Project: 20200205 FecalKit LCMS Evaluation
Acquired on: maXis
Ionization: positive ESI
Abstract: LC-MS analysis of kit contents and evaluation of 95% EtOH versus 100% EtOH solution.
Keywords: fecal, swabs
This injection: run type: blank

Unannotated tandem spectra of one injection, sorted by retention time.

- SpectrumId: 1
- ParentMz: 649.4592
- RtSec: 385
153.032:100 | 573.073:83 | 479.208:80 | 163.049:78 | 460.945:73 | 545.167:72 | 558.950:72 | 478.985:70 |
401.172:68 | 483.044:67 | 332.129:65 | 138.982:62 | 316.783:62 | 619.056:62 | 515.218:60 | 339.985:58 |
404.980:58 | 508.761:58 | 344.894:57 | 385.848:57 | 573.907:57 | 355.161:55
END

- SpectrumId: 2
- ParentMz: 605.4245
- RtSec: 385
605.427:100 | 418.911:18 | 329.040:16 | 369.895:15 | 367.024:14 | 577.266:14 | 583.026:13 | 164.027:12 |
409.732:11 | 457.402:11 | 489.266:11 | 130.863:11 | 402.982:11 | 420.984:11 | 480.474:11 | 138.987:10 |
343.163:10 | 277.140:10 | 303.103:10 | 387.194:10 | 470.199:10 | 603.375:10
END

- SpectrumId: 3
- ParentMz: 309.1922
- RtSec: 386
309.194:100 | 221.138:8 | 115.008:5 | 181.038:4 | 177.070:4 | 181.067:4 | 307.142:4 | 111.014:4 |
175.022:3 | 211.009:3 | 214.962:3 | 307.174:3 | 164.058:3 | 223.154:3 | 143.976:3 | 186.809:3 |
252.961:3 | 305.029:3 | 262.987:3 | 230.913:3 | 234.034:3 | 267.783:3
END

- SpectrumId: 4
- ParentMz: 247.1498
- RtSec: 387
124.062:100 | 247.149:16 | 133.945:12 | 194.114:11 | 165.091:10 | 189.092:10 | 206.119:10 | 125.063:9 |
185.108:6 | 155.071:6 | 107.031:5 | 134.953:5 | 89.929:5 | 203.091:4 | 205.983:4 | 125.000:4 |
148.995:4 | 148.065:4 | 205.871:3 | 125.852:3
END

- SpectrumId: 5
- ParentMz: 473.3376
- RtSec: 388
473.340:100 | 471.183:14 | 123.092:12 | 281.966:12 | 197.966:11 | 303.973:11 | 362.057:10 | 127.000:9 |
253.090:9 | 324.881:9 | 384.786:9 | 238.824:8 | 280.900:8 | 372.141:8 | 397.888:8 | 136.893:8 |
138.982:8 | 159.063:8 | 387.007:8 | 463.476:8 | 204.936:7 | 453.946:7
END

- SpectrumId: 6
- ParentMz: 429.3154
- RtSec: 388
429.311:100 | 254.086:17 | 82.915:15 | 235.924:13 | 314.090:13 | 364.879:13 | 353.047:12 | 425.054:12 |
332.985:12 | 427.234:12 | 79.023:11 | 310.193:11 | 80.915:11 | 340.029:11 | 375.035:11 | 138.988:11 |
312.209:11 | 354.710:10 | 143.086:10 | 371.156:10 | 383.240:10 | 266.974:9
END

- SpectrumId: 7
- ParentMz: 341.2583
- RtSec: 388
341.258:100 | 339.172:13 | 279.091:7 | 95.022:7 | 109.073:6 | 275.251:6 | 139.122:6 | 107.059:6 |
184.812:6 | 254.904:6 | 293.896:6 | 300.936:5 | 313.071:5 | 193.983:5 | 303.256:5 | 170.908:5 |
166.842:5 | 254.045:5 | 279.187:5 | 292.988:5 | 318.190:5 | 177.841:5
END

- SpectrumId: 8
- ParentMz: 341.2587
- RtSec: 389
341.256:100 | 339.352:16 | 112.964:12 | 80.920:12 | 247.070:12 | 240.923:11 | 126.979:10 | 182.911:10 |
211.086:10 | 223.075:10 | 211.050:9 | 281.156:9 | 319.827:9 | 179.043:8 | 241.215:8 | 292.137:8 |
178.012:7 | 338.848:7 | 254.808:7 | 321.257:7 | 272.980:6 | 304.297:6
END

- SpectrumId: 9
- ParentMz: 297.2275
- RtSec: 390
297.228:100 | 181.062:19 | 254.962:18 | 281.960:15 | 123.054:14 | 178.962:14 | 232.909:14 | 163.013:13 |
273.051:13 | 229.028:13 | 295.160:12 | 126.941:11 | 236.118:11 | 279.259:11 | 222.100:11 | 196.925:10 |
255.113:10 | 97.071:10 | 250.053:10 | 196.835:10 | 82.992:10 | 163.128:9
END

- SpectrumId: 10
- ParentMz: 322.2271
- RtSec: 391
322.225:100 | 164.097:12 | 299.910:9 | 186.902:9 | 265.064:8 | 80.923:8 | 128.925:8 | 240.222:8 |
237.910:7 | 272.876:7 | 209.028:7 | 253.062:7 | 279.909:6
END

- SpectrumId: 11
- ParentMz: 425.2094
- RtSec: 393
425.207:100 | 324.316:30 | 422.714:22 | 208.801:14 | 331.217:14 | 163.057:12 | 153.032:12 | 366.239:12 |
381.927:11 | 291.999:11 | 336.933:11 | 281.128:11 | 356.851:11 | 95.056:11 | 220.916:11 | 226.956:11 |
135.092:10 | 138.044:10 | 347.020:10 | 246.959:10 | 386.687:10 | 112.976:10
END

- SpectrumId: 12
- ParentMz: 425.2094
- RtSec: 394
425.207:100 | 222.886:12 | 109.073:11 | 223.082:11 | 169.979:10 | 235.127:10 | 143.070:10 | 159.091:10 |
368.173:10 | 386.022:10 | 281.121:9 | 367.197:9 | 360.914:9 | 231.999:9 | 377.094:9 | 347.075:8 |
107.055:8 | 339.142:8 | 364.160:8 | 360.064:8 | 90.945:8 | 378.928:8
END

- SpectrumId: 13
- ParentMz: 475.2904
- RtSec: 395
363.166:100 | 419.225:48 | 475.292:39 | 251.031:28 | 364.174:26 | 420.238:23 | 307.097:14 | 200.937:12 |
374.020:12 | 401.238:12 | 398.911:11 | 350.875:11 | 225.091:11 | 249.096:10 | 450.674:10 | 191.020:10 |
438.208:10 | 439.151:10 | 452.828:10 | 190.918:10 | 256.848:10 | 427.988:10
END

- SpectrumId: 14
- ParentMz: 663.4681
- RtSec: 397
663.465:100 | 614.841:11 | 345.014:9 | 124.066:8 | 239.163:8 | 434.904:8 | 179.090:8 | 285.121:8 |
598.138:8 | 289.994:7 | 489.521:7 | 469.091:7 | 528.748:7 | 566.015:7 | 133.008:6 | 255.039:6 |
420.814:6 | 80.918:6 | 181.034:6 | 559.897:6 | 533.160:6 | 617.629:6
END

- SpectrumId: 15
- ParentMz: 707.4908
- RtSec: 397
707.498:100 | 637.450:17 | 366.231:12 | 439.412:12 | 644.017:12 | 295.112:11 | 371.047:10 | 443.355:10 |
564.849:10 | 534.772:9 | 277.127:9 | 520.962:9 | 458.913:9 | 601.054:9 | 409.188:8 | 641.091:8 |
424.777:8 | 137.070:8 | 440.660:8 | 620.210:8 | 318.936:8 | 634.278:8
END

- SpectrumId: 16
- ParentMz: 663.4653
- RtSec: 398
663.464:100 | 585.328:7 | 459.081:7 | 333.164:6 | 321.162:6 | 471.233:6 | 367.147:5 | 373.027:5 |
292.918:5 | 323.148:5 | 356.754:5 | 495.878:5 | 250.934:5 | 419.298:5 | 111.055:5 | 481.197:4 |
137.034:4 | 328.074:4 | 317.152:4 | 351.162:4 | 473.352:4 | 570.857:4
END

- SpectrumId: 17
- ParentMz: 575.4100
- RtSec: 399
575.414:100 | 573.295:7 | 305.236:7 | 446.796:7 | 477.181:6 | 318.201:6 | 371.081:6 | 99.017:6 |
258.959:6 | 520.931:6 | 80.914:6 | 140.051:6 | 166.959:6 | 470.276:6 | 361.992:6 | 279.139:5 |
559.275:5 | 204.036:5 | 244.145:5 | 515.079:5 | 541.238:5 | 133.077:5
END

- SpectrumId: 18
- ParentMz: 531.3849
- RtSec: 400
531.385:100 | 282.904:4 | 80.927:3 | 240.980:3 | 452.951:3 | 475.288:3 | 163.135:3 | 439.396:3 |
151.150:3 | 188.894:3 | 234.894:3 | 264.991:3 | 123.015:3 | 179.027:3 | 399.981:3 | 194.840:2 |
443.140:2 | 471.714:2 | 198.999:2 | 528.241:2 | 283.096:2 | 413.249:2
END

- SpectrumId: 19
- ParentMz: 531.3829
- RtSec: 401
531.384:100 | 236.966:2 | 254.040:2 | 258.806:2 | 390.183:2 | 504.310:2 | 393.940:2 | 138.977:2 |
152.959:2 | 441.840:2 | 456.387:2 | 471.314:2 | 201.092:2 | 210.075:2 | 388.811:2 | 491.199:2 |
116.962:2 | 353.171:2 | 321.232:2 | 429.968:2 | 485.461:2 | 227.914:2
END

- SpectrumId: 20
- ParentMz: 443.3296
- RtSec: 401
443.329:100 | 145.043:6 | 345.035:5 | 291.251:4 | 333.064:4 | 372.185:4 | 336.300:4 | 205.067:4 |
189.071:4 | 245.082:4 | 298.842:4 | 306.022:4 | 175.044:4 | 233.130:4 | 441.303:4 | 255.105:3 |
123.059:3 | 190.817:3 | 170.834:3 | 189.027:3 | 404.338:3 | 440.389:3
END

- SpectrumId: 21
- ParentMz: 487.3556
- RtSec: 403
487.359:100 | 327.124:4 | 82.915:4 | 281.044:4 | 269.030:4 | 142.073:4 | 110.976:3 | 401.236:3 |
215.133:3 | 270.823:3 | 451.677:3 | 393.990:3 | 109.038:3 | 266.950:3 | 350.878:3 | 447.813:3 |
232.090:3 | 237.837:3 | 143.063:3 | 176.993:3 | 306.875:3 | 311.282:3
END

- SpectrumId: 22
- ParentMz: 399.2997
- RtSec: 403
399.301:100 | 185.068:8 | 128.960:7 | 164.912:7 | 224.922:6 | 388.446:6 | 363.943:6 | 214.941:5 |
343.251:5 | 120.953:5 | 340.806:5 | 135.015:5 | 287.260:5 | 311.194:5 | 253.065:4 | 343.210:4 |
163.055:4 | 355.797:4 | 143.975:4 | 177.141:4 | 323.032:4 | 194.920:4
END

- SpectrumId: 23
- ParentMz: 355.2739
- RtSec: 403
355.273:100 | 353.274:21 | 331.295:20 | 313.284:12 | 107.061:10 | 353.099:10 | 353.183:10 | 336.264:9 |
316.971:9 | 74.994:9 | 326.074:9 | 273.834:8 | 279.052:8 | 288.909:8 | 296.269:8 | 297.982:8 |
97.964:8 | 145.080:8 | 150.909:7 | 220.854:7 | 317.161:7 | 331.106:7
END

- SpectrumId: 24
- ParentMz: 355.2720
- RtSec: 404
355.273:100 | 331.294:36 | 313.282:17 | 332.292:14 | 113.055:10 | 353.154:9 | 145.087:8 | 123.020:8 |
276.850:8 | 94.985:8 | 264.158:8 | 353.223:8 | 121.040:7 | 249.906:7 | 292.964:7 | 191.054:7 |
133.074:6 | 123.056:6 | 151.913:6 | 240.134:6 | 340.990:6 | 97.033:6
END

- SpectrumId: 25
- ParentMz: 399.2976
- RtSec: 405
399.303:100 | 224.109:14 | 200.959:12 | 207.007:11 | 358.940:11 | 259.018:10 | 366.988:10 | 131.932:9 |
185.053:9 | 281.117:9 | 301.289:9 | 127.964:9 | 295.881:9 | 273.024:8 | 112.961:8 | 165.823:8 |
237.096:8 | 245.055:8 | 330.949:8 | 361.231:8 | 286.750:8 | 345.021:8
END

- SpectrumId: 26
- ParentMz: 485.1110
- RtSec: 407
485.109:100 | 483.245:19 | 435.178:13 | 429.133:12 | 483.082:12 | 265.018:12 | 405.095:12 | 205.033:11 |
85.998:11 | 275.894:11 | 308.752:11 | 113.031:10 | 143.043:10 | 197.056:10 | 482.948:10 | 201.089:10 |
224.084:9 | 166.064:9 | 384.752:9 | 422.318:9 | 462.184:9 | 382.999:8
END

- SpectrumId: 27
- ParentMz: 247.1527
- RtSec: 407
124.062:100 | 125.066:21 | 189.093:12 | 247.150:10 | 165.093:8 | 184.971:5 | 153.067:4 | 100.946:4 |
148.070:4 | 81.038:4 | 212.123:4 | 197.052:3 | 221.958:3 | 203.118:3 | 171.080:3 | 96.893:3
END

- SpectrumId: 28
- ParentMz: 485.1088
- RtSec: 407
485.111:100 | 176.054:6 | 457.374:6 | 171.083:6 | 270.869:5 | 437.702:5 | 95.057:5 | 80.918:5 |
223.903:5 | 339.168:5 | 456.733:5 | 154.919:5 | 159.089:5 | 197.060:5 | 365.116:5 | 226.941:5 |
424.168:5 | 343.160:5 | 155.085:4 | 161.094:4 | 290.868:4 | 219.021:4
END

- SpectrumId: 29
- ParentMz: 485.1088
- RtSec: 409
485.109:100 | 177.073:2 | 226.939:2 | 223.048:2 | 171.083:2 | 419.874:2 | 303.048:1 | 115.048:1 |
335.779:1 | 412.480:1 | 419.171:1 | 313.162:1 | 454.518:1 | 251.117:1 | 107.055:1 | 389.097:1 |
123.017:1 | 173.021:1 | 359.205:1 | 258.963:1 | 349.889:1 | 447.783:1
END

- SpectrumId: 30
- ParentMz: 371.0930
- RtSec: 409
355.065:100 | 115.050:71 | 80.915:69 | 118.005:61 | 369.424:61 | 292.050:56 | 369.229:55 | 90.946:52 |
123.018:52 | 331.292:52 | 114.056:48 | 348.998:46 | 346.880:44 | 329.886:43 | 356.059:43 | 194.051:42 |
284.058:42 | 351.000:41 | 315.232:39 | 148.060:39 | 251.037:39 | 338.995:39
END

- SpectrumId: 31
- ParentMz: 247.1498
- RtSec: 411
124.062:100 | 247.150:32 | 212.124:11 | 203.123:10 | 125.068:7 | 221.135:5 | 206.115:5 | 222.143:4 |
165.096:4 | 231.097:3 | 177.110:3 | 176.104:3 | 206.013:3
END

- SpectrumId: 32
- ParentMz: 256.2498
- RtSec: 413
256.246:100 | 88.045:19 | 196.829:14 | 245.055:13 | 80.916:12 | 144.952:12 | 144.118:12 | 214.102:12 |
184.124:11 | 223.031:11 | 253.060:11 | 156.042:10 | 212.972:10 | 113.043:9 | 130.976:9 | 151.092:9 |
219.189:9 | 140.986:8 | 229.059:8 | 232.915:8 | 181.055:7 | 89.052:7
END

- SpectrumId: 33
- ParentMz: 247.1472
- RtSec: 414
124.063:100 | 148.066:11 | 212.130:8 | 206.124:6 | 194.116:5 | 125.056:5 | 204.120:5 | 109.077:4 |
189.838:4 | 186.107:4 | 203.124:4 | 130.978:4 | 223.069:4 | 185.109:3 | 89.030:3 | 107.940:3 |
166.088:3
END

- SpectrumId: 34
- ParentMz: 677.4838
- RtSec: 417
677.481:100 | 503.274:13 | 547.972:12 | 619.935:11 | 656.904:11 | 527.136:10 | 351.087:9 | 674.295:9 |
216.903:9 | 605.522:9 | 132.962:8 | 187.075:8 | 266.054:8 | 378.141:8 | 372.817:7 | 638.596:7 |
378.742:7 | 622.764:7 | 674.422:7 | 256.865:7 | 286.925:7 | 236.924:7
END

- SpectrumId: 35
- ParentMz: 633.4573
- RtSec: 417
633.452:100 | 437.234:8 | 342.872:8 | 588.029:7 | 238.934:6 | 283.061:6 | 412.896:6 | 557.257:5 |
370.867:5 | 480.308:5 | 459.197:5 | 161.004:5 | 458.285:5 | 230.826:5 | 562.746:5 | 586.390:5 |
109.074:5 | 532.008:4 | 129.045:4 | 99.957:4 | 128.931:4 | 217.109:4
END

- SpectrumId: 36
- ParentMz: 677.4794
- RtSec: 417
677.478:100 | 352.760:16 | 235.886:13 | 99.958:13 | 262.903:12 | 346.847:11 | 654.821:11 | 399.222:11 |
562.025:11 | 596.920:10 | 662.995:10 | 675.041:10 | 316.783:10 | 537.342:10 | 675.376:10 | 321.188:9 |
498.779:9 | 311.831:9 | 450.206:9 | 667.093:8 | 202.032:8 | 551.770:8
END

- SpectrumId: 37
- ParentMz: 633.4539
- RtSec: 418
633.455:100 | 163.060:5 | 417.245:5 | 222.100:5 | 581.768:4 | 569.248:3 | 214.928:3 | 390.808:3 |
512.256:3 | 248.966:3 | 378.818:3 | 496.977:3 | 521.267:3 | 80.916:3 | 564.737:3 | 568.948:3 |
573.196:3 | 141.063:3 | 558.911:3 | 598.506:3 | 321.228:2 | 512.844:2
END

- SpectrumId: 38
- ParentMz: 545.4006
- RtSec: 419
545.401:100 | 80.919:12 | 451.031:9 | 481.475:6 | 183.087:6 | 291.112:6 | 381.062:5 | 307.131:5 |
364.055:5 | 543.274:5 | 291.254:5 | 311.159:5 | 211.078:5 | 193.061:4 | 123.051:4 | 361.094:4 |
282.877:4 | 368.741:4 | 425.777:4 | 240.051:4 | 163.093:4 | 316.130:4
END

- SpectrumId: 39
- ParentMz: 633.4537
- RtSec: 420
633.456:100 | 359.132:7 | 455.202:7 | 80.918:6 | 373.085:6 | 426.113:6 | 353.065:6 | 207.006:6 |
365.138:6 | 582.975:5 | 580.966:5 | 154.101:5 | 179.047:5 | 502.868:5 | 324.880:5 | 223.079:5 |
265.095:5 | 527.359:5 | 181.065:4 | 630.387:4 | 293.090:4 | 318.949:4
END

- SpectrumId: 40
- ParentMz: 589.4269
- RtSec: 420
589.429:100 | 560.036:6 | 146.073:5 | 321.211:5 | 227.073:4 | 251.106:4 | 371.009:4 | 555.556:4 |
82.912:4 | 434.211:4 | 262.909:4 | 353.259:4 | 371.042:4 | 587.278:4 | 200.966:4 | 237.948:4 |
275.942:4 | 523.366:4 | 221.032:3 | 291.111:3 | 511.001:3 | 578.560:3
END

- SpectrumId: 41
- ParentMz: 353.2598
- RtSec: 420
353.259:100 | 331.301:43 | 99.033:26 | 314.204:21 | 313.278:20 | 295.270:18 | 150.929:18 | 177.063:17 |
279.185:17 | 76.973:16 | 199.154:16 | 233.072:15 | 351.213:15 | 97.072:15 | 216.859:14 | 239.066:14 |
335.172:14 | 99.052:13 | 332.286:13 | 338.116:13 | 140.978:12 | 333.932:12
END

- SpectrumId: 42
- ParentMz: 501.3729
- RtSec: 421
501.373:100 | 121.079:7 | 494.947:5 | 326.151:4 | 414.108:4 | 120.999:4 | 334.997:4 | 120.038:4 |
202.061:4 | 327.117:3 | 386.227:3 | 183.976:3 | 499.247:3 | 386.868:3 | 83.116:3 | 394.229:3 |
498.487:3 | 351.169:3 | 460.949:3 | 270.866:3 | 300.930:3 | 442.160:3
END

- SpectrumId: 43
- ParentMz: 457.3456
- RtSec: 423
457.347:100 | 123.053:9 | 455.204:7 | 187.095:5 | 82.915:4 | 341.839:4 | 289.026:4 | 342.186:4 |
382.090:4 | 189.001:4 | 301.012:4 | 253.906:3 | 289.836:3 | 289.958:3 | 293.102:3 | 269.223:3 |
350.215:3 | 411.023:3 | 196.841:3 | 188.957:3 | 437.089:3 | 279.145:3
END

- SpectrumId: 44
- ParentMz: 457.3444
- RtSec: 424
457.346:100 | 82.912:11 | 178.077:9 | 80.918:8 | 163.128:8 | 114.893:7 | 275.257:6 | 401.177:6 |
105.041:6 | 154.902:6 | 193.112:6 | 414.975:6 | 278.133:6 | 243.198:5 | 418.888:5 | 230.088:5 |
410.031:5 | 415.256:5 | 333.154:5 | 370.818:5 | 400.821:5 | 417.192:4
END

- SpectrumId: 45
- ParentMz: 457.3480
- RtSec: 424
457.347:100 | 144.947:12 | 385.215:11 | 440.318:10 | 193.101:10 | 162.072:10 | 227.093:10 | 341.148:10 |
330.767:9 | 388.252:9 | 110.042:9 | 239.103:8 | 83.053:8 | 121.076:8 | 397.249:8 | 398.778:8 |
454.212:7 | 173.088:7 | 371.861:7 | 342.976:6 | 417.208:6 | 394.937:6
END

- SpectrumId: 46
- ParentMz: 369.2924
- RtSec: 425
369.290:100 | 186.868:19 | 292.934:13 | 328.150:13 | 311.943:12 | 283.180:11 | 76.973:10 | 151.058:10 |
284.853:10 | 203.099:10 | 311.145:10 | 367.204:10 | 299.096:9 | 307.177:9 | 309.113:9 | 312.144:9 |
114.894:9 | 280.059:9 | 328.220:9 | 355.053:9 | 168.855:8 | 119.020:8
END

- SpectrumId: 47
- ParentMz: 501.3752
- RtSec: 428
501.377:100 | 251.123:9 | 352.890:9 | 277.208:8 | 497.392:8 | 207.040:7 | 498.280:7 | 334.831:7 |
211.048:7 | 233.207:7 | 459.148:7 | 254.112:7 | 199.091:7 | 221.100:7 | 453.342:7 | 80.916:6 |
162.894:6 | 252.119:6 | 427.433:6 | 362.881:6 | 364.319:6 | 499.245:6
END

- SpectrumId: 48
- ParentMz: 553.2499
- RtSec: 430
553.250:100 | 550.621:29 | 551.329:20 | 551.631:13 | 309.061:12 | 193.066:12 | 181.103:11 | 275.034:11 |
381.121:11 | 253.125:10 | 320.880:10 | 359.226:10 | 412.935:10 | 317.199:10 | 177.068:9 | 298.946:9 |
345.079:9 | 474.946:9 | 199.890:9 | 327.023:9 | 179.087:9 | 383.154:9
END

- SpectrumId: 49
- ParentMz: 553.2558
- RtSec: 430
553.255:100 | 550.620:18 | 80.916:16 | 551.362:15 | 299.110:11 | 494.875:11 | 125.084:11 | 332.249:10 |
364.271:10 | 418.984:10 | 419.138:10 | 118.970:10 | 271.984:10 | 486.975:10 | 244.114:10 | 449.245:10 |
272.162:10 | 272.983:9 | 432.184:9 | 123.054:8 | 210.048:8 | 179.046:8
END

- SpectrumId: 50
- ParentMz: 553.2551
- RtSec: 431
553.255:100 | 551.628:9 | 256.855:5 | 544.894:5 | 499.008:5 | 419.178:5 | 419.343:5 | 550.637:5 |
325.148:5 | 367.204:5 | 442.809:5 | 490.914:5 | 292.143:4 | 324.113:4 | 346.805:4 | 409.835:4 |
515.756:4 | 499.260:4 | 80.921:4 | 387.185:4 | 551.244:4 | 456.940:4
END

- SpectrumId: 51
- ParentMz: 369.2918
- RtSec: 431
369.291:100 | 124.023:18 | 309.163:17 | 325.162:17 | 311.117:15 | 325.016:15 | 367.156:15 | 212.987:15 |
320.883:15 | 116.959:13 | 251.109:12 | 111.093:12 | 121.077:12 | 90.946:11 | 286.820:10 | 301.062:10 |
237.087:10 | 268.250:10 | 291.140:10 | 229.981:10 | 216.972:9 | 285.162:8
END

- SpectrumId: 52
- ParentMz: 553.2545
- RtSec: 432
553.253:100 | 550.622:15 | 551.627:8 | 340.812:6 | 121.035:6 | 509.077:6 | 297.922:5 | 357.055:5 |
365.067:5 | 439.218:5 | 465.734:5 | 380.926:5 | 153.138:5 | 329.158:5 | 82.913:5 | 250.095:5 |
341.309:5 | 391.212:5 | 413.134:5 | 124.063:4 | 455.434:4 | 264.125:4
END

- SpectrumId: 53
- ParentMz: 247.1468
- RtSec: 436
124.063:100 | 148.065:14 | 189.092:14 | 194.115:9 | 206.121:8 | 125.064:8 | 157.024:7 | 221.113:5 |
107.033:5 | 123.056:5 | 136.048:5 | 148.989:5 | 111.014:4 | 176.104:4 | 188.062:4 | 227.006:4 |
83.029:4 | 217.031:4
END

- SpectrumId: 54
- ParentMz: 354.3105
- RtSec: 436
331.296:100 | 354.310:36 | 332.291:18 | 113.052:15 | 349.312:14 | 295.274:13 | 129.049:12 | 124.058:12 |
146.980:11 | 131.062:10 | 97.062:9 | 83.055:9 | 203.090:9 | 308.290:9 | 281.240:8 | 277.198:8 |
132.065:8 | 182.104:8 | 178.103:8 | 337.997:7 | 348.182:7 | 123.055:7
END

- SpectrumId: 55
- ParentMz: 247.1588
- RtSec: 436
124.062:100 | 125.065:12 | 148.066:9 | 221.136:6 | 176.111:5 | 194.114:4 | 206.124:3
END

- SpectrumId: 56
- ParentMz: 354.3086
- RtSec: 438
331.293:100 | 313.281:50 | 74.994:22 | 129.046:17 | 76.974:16 | 295.266:16 | 97.014:16 | 111.037:15 |
332.300:15 | 349.310:12 | 83.056:11 | 113.061:11 | 247.204:10 | 124.062:10 | 293.127:10 | 352.343:10 |
246.060:10 | 123.015:9 | 131.061:9 | 191.125:9 | 153.004:9 | 173.094:9
END

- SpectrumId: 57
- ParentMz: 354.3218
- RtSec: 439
331.292:100 | 313.283:50 | 332.297:27 | 153.085:24 | 295.264:17 | 113.050:16 | 314.281:16 | 117.985:15 |
87.034:15 | 345.316:14 | 132.026:13 | 117.048:13 | 258.847:13 | 99.038:12 | 237.129:12 | 334.196:12 |
320.296:12 | 340.035:12 | 96.993:11 | 135.058:11 | 336.251:11 | 145.087:10
END

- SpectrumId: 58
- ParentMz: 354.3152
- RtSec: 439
331.293:100 | 313.282:54 | 332.298:37 | 76.977:37 | 101.012:24 | 113.051:22 | 137.035:20 | 352.187:19 |
297.121:18 | 320.133:17 | 141.089:15 | 270.109:14 | 117.046:13 | 349.300:13 | 107.028:12 | 121.075:12 |
299.143:12 | 139.089:12 | 141.143:12 | 222.894:12 | 249.098:12 | 279.136:11
END

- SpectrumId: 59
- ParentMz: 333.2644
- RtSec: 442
333.266:100 | 295.926:14 | 163.056:12 | 156.998:11 | 237.824:11 | 200.064:10 | 295.213:10 | 103.031:9 |
191.047:8 | 135.994:8 | 217.024:8 | 276.862:8 | 86.996:7 | 298.879:7 | 232.899:7 | 206.878:6 |
109.074:5 | 217.138:5 | 322.049:5 | 293.961:4
END

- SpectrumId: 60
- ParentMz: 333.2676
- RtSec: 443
333.269:100 | 271.104:9 | 275.141:9 | 306.854:8 | 145.080:8 | 246.840:7 | 257.054:7 | 207.087:7 |
331.142:7 | 140.043:6 | 187.978:6 | 256.953:6 | 109.071:5 | 111.051:5 | 306.091:5 | 331.276:4 |
241.258:4 | 266.833:4 | 148.958:3
END

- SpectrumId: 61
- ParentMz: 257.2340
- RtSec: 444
257.234:100 | 117.064:14 | 85.073:13 | 99.086:11 | 198.857:9 | 141.030:7 | 139.085:7 | 197.066:7 |
239.226:7 | 89.021:6 | 80.918:6 | 131.073:6 | 166.957:6 | 167.127:6 | 173.130:5 | 83.053:5 |
137.107:5 | 103.047:5 | 150.067:5 | 204.859:5 | 126.070:5 | 201.158:4
END

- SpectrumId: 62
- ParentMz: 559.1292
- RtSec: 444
559.129:100 | 301.198:11 | 270.973:7 | 236.976:5 | 387.183:5 | 150.977:5 | 557.300:4 | 123.014:4 |
124.062:4 | 227.049:4 | 80.915:4 | 225.057:4 | 223.049:4 | 281.131:4 | 286.994:4 | 299.049:4 |
421.898:4 | 557.260:4 | 364.940:3 | 357.053:3 | 285.994:3 | 303.226:3
END

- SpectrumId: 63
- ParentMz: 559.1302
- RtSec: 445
559.133:100 | 301.199:9 | 373.097:6 | 268.985:2 | 513.976:2 | 205.115:2 | 165.065:2 | 200.932:2 |
152.982:2 | 249.967:2 | 557.197:2 | 197.239:2 | 224.045:2 | 159.094:2 | 243.123:2 | 342.798:2 |
304.330:2 | 374.102:2 | 302.201:1 | 134.978:1 | 330.739:1 | 470.836:1
END
